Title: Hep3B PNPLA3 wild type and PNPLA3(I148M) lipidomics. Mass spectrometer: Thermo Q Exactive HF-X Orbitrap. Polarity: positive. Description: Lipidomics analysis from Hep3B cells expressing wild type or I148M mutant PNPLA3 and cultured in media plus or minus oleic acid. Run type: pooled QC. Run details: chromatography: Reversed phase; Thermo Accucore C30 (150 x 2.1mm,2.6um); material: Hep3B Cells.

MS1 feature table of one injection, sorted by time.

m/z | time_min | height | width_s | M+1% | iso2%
861.7721 | 19.15 | 6.3e5 | 12 | - | -
824.6816 | 19.16 | 5.8e6 | 16 | 34 | 11
547.4716 | 19.16 | 5.2e6 | 14 | 42 | -
830.7244 | 19.16 | 3.9e6 | 15 | 59 | -
1450.9789 | 19.16 | 1.9e6 | 7 | - | -
802.7640 | 19.16 | 1.1e6 | 8 | - | -
1047.8212 | 19.16 | 5.6e5 | 4 | - | -
1427.9938 | 19.18 | 5.0e6 | 10 | 84 | 40
892.7386 | 19.18 | 3.2e6 | 6 | 56 | -
518.4930 | 19.18 | 1.1e6 | 5 | - | -
946.8358 | 19.18 | 1.0e6 | 13 | - | -
1483.0376 | 19.18 | 6.3e5 | 9 | - | -
825.6106 | 19.18 | 5.8e5 | 7 | - | -
909.7622 | 19.18 | 5.7e5 | 8 | - | -
873.6931 | 19.19 | 6.6e6 | 8 | 66 | -
925.7713 | 19.19 | 1.2e6 | 6 | - | -
910.7827 | 19.19 | 6.4e5 | 4 | - | -
1625.3703 | 19.19 | 6.2e5 | 6 | - | -
915.6834 | 19.21 | 3.5e6 | 6 | 51 | 25
847.6776 | 19.21 | 3.2e6 | 5 | 64 | -
889.6674 | 19.21 | 2.3e6 | 7 | 68 | -
1449.9713 | 19.21 | 2.0e6 | 11 | - | -
950.7796 | 19.21 | 1.7e6 | 6 | - | -
863.6507 | 19.21 | 1.1e6 | 4 | 41 | -
1593.3970 | 19.21 | 9.3e5 | 14 | 110 | -
512.3006 | 19.21 | 7.9e5 | 64 | - | -
1643.4145 | 19.21 | 5.9e5 | 8 | 100 | -
899.7090 | 19.22 | 7.9e6 | 7 | 59 | 20
932.7691 | 19.22 | 2.5e6 | 12 | 57 | -
573.4873 | 19.22 | 1.8e6 | 11 | 42 | -
865.6622 | 19.22 | 9.8e5 | 5 | 52 | -
1669.4281 | 19.22 | 7.4e5 | 11 | 129 | 92
595.4717 | 19.22 | 5.6e5 | 4 | - | -
811.9210 | 19.22 | 5.5e5 | 7 | - | -
601.5186 | 19.24 | 2.2e6 | 16 | - | -
214.4424 | 19.24 | 1.5e6 | 24 | - | -
719.6489 | 19.24 | 1.3e6 | 90 | - | -
452.3943 | 19.24 | 1.0e6 | 198 | - | -
411.3616 | 19.24 | 1.0e6 | 4 | - | -
1619.4114 | 19.24 | 9.0e5 | 11 | 112 | 72
1696.4473 | 19.24 | 6.9e5 | 6 | 83 | -
727.6692 | 19.24 | 5.7e5 | 12 | - | -
230.1237 | 19.24 | 5.6e5 | 194 | - | -
839.6522 | 19.25 | 3.9e6 | 14 | 56 | 21
874.7491 | 19.25 | 2.4e6 | 14 | - | -
519.4403 | 19.25 | 2.3e6 | 12 | 50 | -
724.6796 | 19.25 | 1.7e6 | 5 | - | -
860.7694 | 19.25 | 1.2e6 | 12 | - | -
468.3891 | 19.25 | 8.8e5 | 14 | - | -
876.7562 | 19.25 | 7.5e5 | 15 | - | -
754.6910 | 19.27 | 2.7e6 | 5 | - | -
577.5183 | 19.27 | 2.4e6 | 6 | 49 | -
725.6870 | 19.27 | 1.5e6 | 45 | - | -
1681.4076 | 19.27 | 9.9e5 | 5 | 132 | 71
523.3775 | 19.27 | 6.6e5 | 5 | 53 | -
1408.0072 | 19.27 | 5.9e5 | 7 | - | -
681.4828 | 19.27 | 5.5e5 | 15 | - | -
682.6534 | 19.28 | 6.7e6 | 260 | - | -
1454.0093 | 19.28 | 3.4e6 | 10 | 93 | 48
901.6463 | 19.28 | 3.1e6 | 5 | 80 | 26
684.6113 | 19.28 | 2.2e6 | 153 | - | -
1475.9869 | 19.28 | 2.0e6 | 8 | 88 | 44
1250.1359 | 19.28 | 1.6e6 | 5 | 68 | -
781.6133 | 19.28 | 1.6e6 | 5 | 51 | -
603.4400 | 19.28 | 1.5e6 | 5 | 52 | -
645.4886 | 19.28 | 1.4e6 | 5 | - | -
467.3152 | 19.28 | 1.4e6 | 5 | - | -
1656.3952 | 19.28 | 1.2e6 | 4 | 80 | -
739.5683 | 19.28 | 1.1e6 | 8 | - | -
1267.1571 | 19.28 | 1.0e6 | 5 | 106 | -
509.3620 | 19.28 | 8.7e5 | 5 | - | -
727.5648 | 19.28 | 7.5e5 | 4 | - | -
441.2987 | 19.28 | 7.4e5 | 8 | - | -
1645.4211 | 19.28 | 7.0e5 | 10 | - | -
664.6963 | 19.28 | 6.6e5 | 5 | - | -
1655.3921 | 19.28 | 6.5e5 | 5 | - | -
664.6422 | 19.28 | 5.6e5 | 16 | - | -
936.7426 | 19.30 | 4.0e6 | 5 | 60 | -
975.7407 | 19.30 | 4.0e6 | 6 | 53 | 20
857.7418 | 19.30 | 3.8e6 | 13 | - | -
671.5028 | 19.30 | 1.6e6 | 5 | - | -
991.7138 | 19.30 | 1.5e6 | 6 | 78 | -
551.5028 | 19.30 | 1.5e6 | 5 | 33 | -
713.5500 | 19.30 | 1.4e6 | 5 | 52 | -
535.3780 | 19.30 | 1.3e6 | 6 | - | -
591.4400 | 19.30 | 1.1e6 | 4 | - | -
399.2516 | 19.30 | 9.9e5 | 9 | - | -
577.4244 | 19.30 | 8.9e5 | 5 | - | -
1026.8119 | 19.30 | 8.4e5 | 5 | - | -
659.5095 | 19.30 | 8.3e5 | 12 | - | -
455.3148 | 19.30 | 8.3e5 | 5 | - | -
982.7847 | 19.30 | 5.6e5 | 10 | - | -
945.8221 | 19.31 | 1.5e6 | 7 | - | -
958.7846 | 19.31 | 1.4e6 | 8 | 68 | -
602.5220 | 19.31 | 9.7e5 | 22 | - | -
939.7408 | 19.31 | 7.5e5 | 5 | - | -
619.5295 | 19.31 | 5.6e5 | 4 | - | -
892.7955 | 19.33 | 7.3e6 | 5 | 69 | -
1573.4288 | 19.33 | 5.3e6 | 4 | 115 | 107
949.7253 | 19.33 | 2.9e6 | 5 | 87 | 44
965.6989 | 19.33 | 1.6e6 | 4 | 67 | 37
1001.7538 | 19.33 | 1.4e6 | 5 | 74 | -
1600.4403 | 19.33 | 1.2e6 | 4 | 138 | 92
1017.7290 | 19.33 | 7.4e5 | 5 | - | -
383.3305 | 19.33 | 6.2e5 | 8 | - | -
483.4082 | 19.33 | 5.5e5 | 4 | - | -
1572.4280 | 19.34 | 3.1e6 | 4 | - | -
1433.0207 | 19.34 | 2.4e6 | 11 | 85 | 37
1407.0047 | 19.34 | 9.0e5 | 15 | - | -
1565.4134 | 19.34 | 6.5e5 | 4 | 135 | -
868.7892 | 19.34 | 5.9e5 | 4 | - | -
849.6935 | 19.36 | 7.7e6 | 9 | 63 | -
856.7386 | 19.36 | 6.5e6 | 12 | - | -
865.6644 | 19.36 | 2.8e6 | 4 | 54 | 22
1024.8163 | 19.36 | 9.5e5 | 6 | - | -
886.7493 | 19.36 | 8.1e5 | 9 | - | -
672.5251 | 19.36 | 7.5e5 | 19 | - | -
852.7097 | 19.36 | 6.2e5 | 25 | - | -
811.6774 | 19.37 | 3.4e6 | 15 | 65 | -
785.6625 | 19.37 | 3.3e6 | 7 | 47 | 26
1497.0514 | 19.37 | 2.5e6 | 11 | 88 | 57
900.7644 | 19.37 | 2.1e6 | 5 | 49 | -
545.4559 | 19.37 | 1.5e6 | 8 | 40 | -
866.7783 | 19.37 | 1.0e6 | 5 | 57 | -
504.0405 | 19.37 | 8.5e5 | 79 | - | -
787.6042 | 19.37 | 7.2e5 | 13 | - | -
725.6063 | 19.37 | 6.8e5 | 24 | - | -
726.6904 | 19.37 | 6.5e5 | 43 | - | -
1223.1086 | 19.37 | 6.3e5 | 4 | - | -
716.5516 | 19.37 | 6.0e5 | 122 | - | -
915.6837 | 19.39 | 5.5e6 | 9 | 70 | -
1459.0362 | 19.39 | 3.3e6 | 9 | 84 | 50
687.6306 | 19.39 | 2.2e6 | 269 | - | -
603.5340 | 19.39 | 1.5e6 | 17 | - | -
878.7274 | 19.39 | 1.1e6 | 10 | - | -
801.6362 | 19.39 | 9.0e5 | 7 | - | -
595.4714 | 19.39 | 8.6e5 | 5 | - | -
338.3414 | 19.39 | 8.2e5 | 232 | - | -
211.1328 | 19.39 | 5.9e5 | 173 | - | -
549.4873 | 19.40 | 5.0e6 | 10 | - | -
1722.4630 | 19.40 | 1.7e6 | 7 | 57 | -
535.4716 | 19.40 | 1.5e6 | 10 | 38 | -
862.7486 | 19.40 | 1.3e6 | 14 | 63 | -
507.4407 | 19.40 | 1.2e6 | 5 | - | -
561.4871 | 19.40 | 1.2e6 | 12 | 50 | -
836.7331 | 19.40 | 1.2e6 | 5 | 62 | -
895.6540 | 19.40 | 9.8e5 | 5 | - | -
394.3523 | 19.40 | 9.7e5 | 21 | - | -
902.6289 | 19.40 | 7.3e5 | 6 | - | -
1685.4519 | 19.40 | 7.2e5 | 7 | - | -
1695.4483 | 19.40 | 7.0e5 | 4 | 143 | -
223.6902 | 19.40 | 6.0e5 | 5 | - | -
667.6618 | 19.40 | 5.7e5 | 35 | - | -
873.6934 | 19.41 | 7.5e6 | 5 | 50 | -
950.7794 | 19.41 | 3.7e6 | 8 | 61 | -
523.4719 | 19.41 | 2.7e6 | 7 | 30 | -
889.6670 | 19.41 | 2.5e6 | 5 | 57 | -
1771.4764 | 19.41 | 1.6e6 | 5 | 102 | 97
1747.4736 | 19.41 | 1.6e6 | 8 | 116 | -
912.7674 | 19.41 | 1.5e6 | 5 | - | -
938.7848 | 19.41 | 1.3e6 | 9 | - | -
925.7726 | 19.41 | 1.1e6 | 8 | - | -
1710.4619 | 19.41 | 1.0e6 | 7 | - | -
546.2848 | 19.41 | 8.1e5 | 19 | - | -
1777.4304 | 19.41 | 8.0e5 | 5 | - | -
563.5028 | 19.41 | 7.9e5 | 13 | - | -
509.4559 | 19.41 | 7.7e5 | 6 | - | -
1727.4150 | 19.41 | 6.2e5 | 6 | - | -
223.6844 | 19.41 | 6.0e5 | 5 | - | -
887.9726 | 19.41 | 5.6e5 | 5 | - | -
976.7938 | 19.43 | 5.2e6 | 7 | 69 | -
576.5066 | 19.43 | 2.1e6 | 10 | - | -
1823.5085 | 19.43 | 2.0e6 | 4 | 144 | 80
1797.4922 | 19.43 | 1.7e6 | 5 | 137 | 104
649.5191 | 19.43 | 1.7e6 | 8 | - | -
962.8151 | 19.43 | 1.5e6 | 7 | 93 | -
928.9947 | 19.43 | 1.5e6 | 7 | - | -
912.6534 | 19.43 | 1.4e6 | 5 | - | -
621.4873 | 19.43 | 1.4e6 | 6 | - | -
813.6846 | 19.43 | 1.3e6 | 16 | 34 | -
778.7644 | 19.43 | 1.3e6 | 5 | - | -
384.3254 | 19.43 | 1.1e6 | 44 | - | -
913.6435 | 19.43 | 1.1e6 | 4 | - | -
622.4906 | 19.43 | 1.0e6 | 4 | - | -
961.7983 | 19.43 | 9.9e5 | 16 | - | -
679.6339 | 19.43 | 9.8e5 | 25 | - | -
930.0118 | 19.43 | 9.6e5 | 5 | - | -
886.9817 | 19.43 | 9.0e5 | 8 | - | -
639.5813 | 19.43 | 8.8e5 | 12 | - | -
481.4248 | 19.43 | 8.7e5 | 6 | - | -
1803.4508 | 19.43 | 8.6e5 | 5 | 73 | -
1753.4348 | 19.43 | 7.4e5 | 8 | - | -
681.5956 | 19.43 | 6.6e5 | 39 | - | -
571.4717 | 19.43 | 6.3e5 | 5 | - | -
986.8838 | 19.43 | 6.3e5 | 92 | - | -
302.7895 | 19.43 | 6.2e5 | 10 | - | -
566.5689 | 19.43 | 5.5e5 | 15 | - | -
804.7793 | 19.45 | 9.2e5 | 5 | - | -
230.1883 | 19.45 | 8.8e5 | 7 | - | -
1032.8943 | 19.45 | 8.1e5 | 5 | - | -
832.7850 | 19.45 | 6.2e5 | 6 | - | -
230.1946 | 19.45 | 5.7e5 | 7 | - | -
797.6610 | 19.46 | 1.2e6 | 5 | - | -
1850.5250 | 19.46 | 7.6e5 | 4 | - | -
797.7424 | 19.48 | 1.7e6 | 4 | - | -
540.4468 | 19.48 | 1.2e6 | 388 | - | -
1485.0528 | 19.48 | 9.6e5 | 8 | - | -
468.3890 | 19.48 | 7.6e5 | 12 | - | -
951.7402 | 19.49 | 7.5e6 | 6 | 68 | 24
1022.8154 | 19.49 | 3.8e6 | 4 | 75 | 34
837.6933 | 19.49 | 3.4e6 | 10 | - | -
967.7138 | 19.49 | 2.7e6 | 5 | 77 | 39
1565.4119 | 19.49 | 2.3e6 | 5 | 116 | 65
1002.8111 | 19.49 | 1.4e6 | 7 | 70 | -
959.7883 | 19.49 | 1.1e6 | 5 | - | -
853.6670 | 19.49 | 1.0e6 | 9 | - | -
1549.3921 | 19.49 | 9.6e5 | 4 | 60 | -
839.6981 | 19.49 | 6.6e5 | 10 | - | -
834.6167 | 19.49 | 5.6e5 | 4 | - | -
887.7080 | 19.51 | 1.3e6 | 7 | 49 | -
913.7247 | 19.51 | 9.3e5 | 16 | - | -
682.6144 | 19.51 | 7.6e5 | 4 | - | -
988.8314 | 19.51 | 5.5e5 | 6 | - | -
506.0378 | 19.51 | 5.5e5 | 5 | - | -
856.7390 | 19.52 | 4.7e6 | 5 | 51 | -
369.3511 | 19.52 | 2.6e6 | 9 | 33 | -
1395.0060 | 19.52 | 2.4e6 | 11 | 82 | 43
888.7647 | 19.52 | 1.8e6 | 8 | 55 | -
1403.9963 | 19.52 | 1.2e6 | 10 | 83 | -
931.9157 | 19.52 | 9.3e5 | 6 | 76 | -
516.5140 | 19.52 | 8.6e5 | 4 | - | -
1028.9160 | 19.52 | 7.0e5 | 8 | - | -
947.9045 | 19.52 | 6.5e5 | 6 | - | -
968.9151 | 19.53 | 2.5e6 | 5 | 79 | -
838.6975 | 19.53 | 2.2e6 | 10 | - | -
863.7103 | 19.53 | 1.9e6 | 9 | 48 | -
969.8360 | 19.53 | 1.7e6 | 16 | - | -
951.8837 | 19.53 | 1.5e6 | 6 | 76 | 31
993.7290 | 19.53 | 9.4e5 | 6 | - | -
914.7781 | 19.53 | 6.5e5 | 5 | 78 | -
239.1486 | 19.53 | 6.4e5 | 35 | - | -
970.7853 | 19.55 | 4.8e6 | 6 | 83 | -
1646.4463 | 19.55 | 2.8e6 | 4 | 161 | -
1651.4463 | 19.55 | 2.3e6 | 4 | - | -
977.7548 | 19.55 | 2.0e6 | 6 | 71 | 29
383.3303 | 19.55 | 1.8e6 | 5 | - | -
1425.9754 | 19.55 | 6.9e5 | 5 | - | -
864.7625 | 19.55 | 6.7e5 | 4 | - | -
1421.0202 | 19.56 | 6.4e6 | 11 | 94 | 45
1430.0075 | 19.56 | 2.6e6 | 8 | 80 | 42
984.8035 | 19.56 | 1.0e6 | 14 | 76 | -
838.7468 | 19.56 | 7.7e5 | 4 | - | -
996.8559 | 19.56 | 6.0e5 | 7 | - | -
891.6836 | 19.58 | 6.0e6 | 6 | 61 | 29
1451.9903 | 19.58 | 1.5e6 | 8 | 64 | -
1267.1585 | 19.58 | 1.4e6 | 5 | 77 | -
1250.1380 | 19.58 | 1.2e6 | 4 | 100 | -
970.8388 | 19.58 | 1.1e6 | 18 | - | -
1025.8305 | 19.58 | 8.9e5 | 7 | - | -
892.7947 | 19.58 | 6.4e5 | 4 | - | -
926.7808 | 19.59 | 5.0e6 | 6 | 53 | 24
952.7940 | 19.59 | 4.1e6 | 6 | 63 | 23
571.4721 | 19.59 | 1.8e6 | 4 | 52 | -
912.8028 | 19.59 | 1.7e6 | 4 | 78 | -
625.5186 | 19.59 | 1.6e6 | 8 | - | -
1755.4504 | 19.59 | 1.1e6 | 4 | - | -
917.6983 | 19.61 | 5.1e6 | 6 | 64 | 24
1775.5050 | 19.61 | 2.5e6 | 4 | 106 | 75
1456.0240 | 19.61 | 2.4e6 | 7 | 76 | 44
1723.4761 | 19.61 | 2.2e6 | 4 | 138 | -
759.6728 | 19.61 | 1.4e6 | 136 | 49 | -
938.8155 | 19.61 | 1.3e6 | 8 | 84 | -
1698.4610 | 19.61 | 1.1e6 | 4 | - | -
878.3133 | 19.61 | 1.1e6 | 6 | - | -
863.2914 | 19.61 | 9.9e5 | 5 | - | -
905.6861 | 19.61 | 8.8e5 | 5 | - | -
1749.4895 | 19.62 | 2.5e6 | 5 | 125 | 93
879.7427 | 19.62 | 1.8e6 | 7 | - | -
597.4878 | 19.62 | 1.7e6 | 5 | - | -
1801.5247 | 19.62 | 1.5e6 | 4 | 84 | -
888.9722 | 19.62 | 1.1e6 | 4 | - | -
313.1428 | 19.62 | 1.0e6 | 4 | - | -
1781.4584 | 19.62 | 7.2e5 | 4 | - | -
928.7426 | 19.64 | 3.1e6 | 6 | - | -
718.6456 | 19.64 | 2.6e6 | 115 | - | -
496.4207 | 19.64 | 1.2e6 | 10 | - | -
944.7180 | 19.64 | 1.2e6 | 4 | - | -
1699.4738 | 19.65 | 5.3e6 | 5 | 132 | -
1673.4590 | 19.65 | 3.8e6 | 6 | 124 | -
1647.4419 | 19.65 | 2.3e6 | 5 | - | -
651.5341 | 19.65 | 1.0e6 | 5 | - | -
841.6671 | 19.67 | 5.6e6 | 10 | 54 | 25
877.7679 | 19.67 | 3.8e6 | 11 | - | -
482.4049 | 19.67 | 1.9e6 | 331 | - | -
814.9002 | 19.67 | 1.4e6 | 5 | - | -
850.7518 | 19.68 | 5.3e6 | 4 | 54 | -
1602.3780 | 19.68 | 4.8e6 | 6 | 116 | 64
520.5084 | 19.68 | 3.4e6 | 5 | - | -
205.4319 | 19.68 | 9.7e5 | 11 | - | -
827.6551 | 19.70 | 2.2e6 | 9 | 57 | -
205.1860 | 19.70 | 1.7e6 | 10 | - | -
801.3108 | 19.70 | 1.6e6 | 4 | - | -
803.7109 | 19.70 | 1.6e6 | 8 | - | -
584.4729 | 19.70 | 1.3e6 | 411 | - | -
1628.3920 | 19.71 | 4.5e6 | 10 | 109 | -
815.6518 | 19.71 | 4.2e6 | 8 | 56 | -
1576.3672 | 19.71 | 3.1e6 | 6 | 113 | 78
788.2147 | 19.71 | 2.2e6 | 5 | - | -
205.1807 | 19.71 | 1.7e6 | 9 | - | -
878.7707 | 19.71 | 1.5e6 | 7 | - | -
205.4366 | 19.71 | 1.1e6 | 10 | - | -
876.7652 | 19.73 | 6.9e6 | 15 | - | -
773.6623 | 19.73 | 5.2e6 | 5 | 45 | -
820.8548 | 19.73 | 2.5e6 | 8 | 53 | -
1654.4145 | 19.73 | 2.4e6 | 13 | 141 | 105
813.9087 | 19.73 | 2.1e6 | 13 | - | -
313.3210 | 19.73 | 1.9e6 | 143 | - | -
1519.3782 | 19.73 | 1.7e6 | 3 | - | -
821.1647 | 19.73 | 1.2e6 | 5 | - | -
829.7268 | 19.74 | 1.4e6 | 11 | - | -
211.6846 | 19.74 | 1.4e6 | 11 | - | -
211.6900 | 19.74 | 1.3e6 | 12 | - | -
1722.4635 | 19.76 | 3.5e6 | 5 | 123 | -
839.5992 | 19.76 | 2.2e6 | 15 | - | -
854.0003 | 19.76 | 2.2e6 | 16 | - | -
847.6810 | 19.76 | 2.0e6 | 8 | - | -
855.0169 | 19.76 | 1.4e6 | 13 | - | -
600.4675 | 19.76 | 1.3e6 | 13 | - | -
211.9355 | 19.76 | 7.8e5 | 12 | - | -
902.7813 | 19.77 | 6.2e6 | 14 | - | -
944.7180 | 19.77 | 2.3e6 | 4 | - | -
904.7876 | 19.77 | 1.6e6 | 8 | - | -
806.7222 | 19.77 | 1.5e6 | 8 | - | -
623.5024 | 19.79 | 3.2e6 | 5 | - | -
952.8012 | 19.79 | 2.3e6 | 5 | - | -
943.7144 | 19.79 | 2.1e6 | 5 | - | -
1802.5205 | 19.79 | 1.5e6 | 5 | - | -
847.2014 | 19.79 | 1.0e6 | 6 | - | -
628.4985 | 19.79 | 7.7e5 | 13 | - | -
901.7246 | 19.80 | 6.7e6 | 5 | 62 | -
1777.5183 | 19.80 | 3.5e6 | 5 | 110 | -
917.6986 | 19.80 | 2.2e6 | 6 | 73 | -
597.4868 | 19.80 | 1.8e6 | 3 | - | -
889.8030 | 19.80 | 1.6e6 | 9 | - | -
658.5954 | 19.80 | 1.5e6 | 24 | - | -
725.6879 | 19.80 | 1.4e6 | 9 | - | -
986.8840 | 19.80 | 1.1e6 | 11 | - | -
867.6835 | 19.82 | 5.2e6 | 14 | 60 | 27
903.7835 | 19.82 | 3.7e6 | 11 | - | -
1250.1359 | 19.82 | 3.1e6 | 5 | 104 | -
1680.4297 | 19.82 | 2.7e6 | 9 | 86 | 72
1706.4439 | 19.82 | 2.4e6 | 10 | 102 | 45
1733.4632 | 19.82 | 1.3e6 | 8 | - | -
339.2891 | 19.82 | 1.2e6 | 19 | - | -
1730.5164 | 19.82 | 1.2e6 | 7 | - | -
1445.0233 | 19.82 | 1.1e6 | 7 | - | -
730.6588 | 19.82 | 9.2e5 | 10 | - | -
546.2847 | 19.82 | 6.9e5 | 7 | - | -
1267.1612 | 19.83 | 2.4e6 | 5 | 83 | -
876.7148 | 19.83 | 1.3e6 | 5 | - | -
664.4565 | 19.83 | 1.1e6 | 8 | - | -
218.1886 | 19.83 | 8.2e5 | 8 | - | -
927.7931 | 19.83 | 8.0e5 | 4 | - | -
947.8466 | 19.83 | 7.7e5 | 5 | - | -
218.4393 | 19.83 | 6.1e5 | 5 | - | -
1612.4453 | 19.85 | 1.3e6 | 4 | - | -
732.5482 | 19.85 | 1.0e6 | 5 | - | -
352.2456 | 19.85 | 1.0e6 | 5 | - | -
1637.4610 | 19.86 | 1.2e6 | 6 | 148 | -
759.6720 | 19.86 | 1.2e6 | 8 | - | -
845.7406 | 19.86 | 8.5e5 | 7 | - | -
794.7669 | 19.86 | 7.7e5 | 4 | - | -
928.7950 | 19.88 | 4.8e6 | 9 | 53 | -
893.6988 | 19.88 | 4.8e6 | 10 | 64 | -
784.7282 | 19.88 | 1.8e6 | 5 | - | -
855.7426 | 19.88 | 1.8e6 | 13 | 68 | -
915.7390 | 19.88 | 1.4e6 | 5 | - | -
986.8175 | 19.88 | 1.1e6 | 7 | - | -
1461.0515 | 19.88 | 8.5e5 | 7 | - | -
914.7765 | 19.89 | 5.4e6 | 5 | 60 | -
665.5979 | 19.89 | 4.3e6 | 124 | - | -
724.6039 | 19.89 | 1.7e6 | 7 | - | -
865.2831 | 19.89 | 1.7e6 | 10 | - | -
627.5340 | 19.89 | 1.6e6 | 4 | - | -
880.3532 | 19.89 | 1.6e6 | 8 | - | -
866.2730 | 19.89 | 1.1e6 | 5 | - | -
218.2113 | 19.89 | 6.3e5 | 5 | - | -
955.8129 | 19.91 | 2.1e6 | 4 | - | -
906.7096 | 19.91 | 1.4e6 | 5 | - | -
761.5876 | 19.91 | 9.9e5 | 6 | - | -
1449.0514 | 19.92 | 4.5e6 | 14 | 88 | -
1423.0376 | 19.92 | 4.3e6 | 12 | 88 | 43
1754.5210 | 19.92 | 2.7e6 | 20 | - | -
699.6030 | 19.92 | 2.7e6 | 158 | - | -
1795.4807 | 19.92 | 2.5e6 | 4 | 154 | -
964.9102 | 19.92 | 1.4e6 | 11 | - | -
1475.0667 | 19.94 | 6.7e6 | 14 | 116 | 39
703.6256 | 19.94 | 5.9e6 | 256 | - | -
599.5026 | 19.94 | 5.1e6 | 6 | 44 | -
1004.8266 | 19.94 | 4.4e6 | 6 | 63 | -
